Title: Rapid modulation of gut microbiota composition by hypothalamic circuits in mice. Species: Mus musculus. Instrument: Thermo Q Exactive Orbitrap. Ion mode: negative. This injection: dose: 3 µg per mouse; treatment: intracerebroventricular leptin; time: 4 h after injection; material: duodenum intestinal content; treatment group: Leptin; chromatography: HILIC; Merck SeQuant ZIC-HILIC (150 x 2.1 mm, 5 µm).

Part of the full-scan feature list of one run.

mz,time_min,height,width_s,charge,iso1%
164.9581,25.14,5.6e4,129,-,-
221.8428,25.14,3.8e4,16,-,-
325.2386,25.14,3.3e4,23,-,-
151.0625,25.14,3.1e4,42,-,-
130.9585,25.19,1.2e5,80,-,-
214.8915,25.19,6.3e4,196,-,-
196.9212,25.19,3.4e4,74,-,-
222.8301,25.19,3.3e4,23,-,-
124.8923,25.25,9.6e4,138,-,-
224.9998,25.25,6.6e4,77,-,-
190.8555,25.25,3.7e4,39,-,-
239.0775,25.25,3.7e4,61,-,-
182.9218,25.25,2.9e4,32,-,-
157.0516,25.25,2.6e4,26,-,-
239.9039,25.30,1.0e5,151,-,-
84.9437,25.30,4.2e4,138,-,-
183.8988,25.30,3.1e4,26,-,-
90.9818,25.35,3.1e5,10,-,-
195.9065,25.35,6.2e4,151,-,-
115.0413,25.35,6.0e4,231,-,-
98.0256,25.35,5.4e4,58,-,-
195.8559,25.41,9.1e4,103,-,-
188.9500,25.41,7.8e4,132,-,-
146.9611,25.41,7.7e4,22,-,-
450.2865,25.41,3.4e4,38,-,-
159.0675,25.41,3.4e4,32,-,-
275.9059,25.46,8.1e4,96,-,-
127.9405,25.46,3.9e4,51,-,-
343.8941,25.46,3.5e4,26,-,-
145.0882,25.51,3.4e4,22,-,-
177.0412,25.51,3.1e4,45,-,-
190.8595,25.57,2.1e5,283,-,-
84.0097,25.57,4.4e4,32,-,-
188.8586,25.57,4.1e4,106,-,-
187.8530,25.62,8.9e4,100,-,-
199.8504,25.62,6.7e4,48,-,-
208.0549,25.62,4.4e4,42,-,-
243.0096,25.62,4.4e4,58,-,-
189.8707,25.62,4.4e4,138,-,-
185.8665,25.67,7.9e5,270,-,-
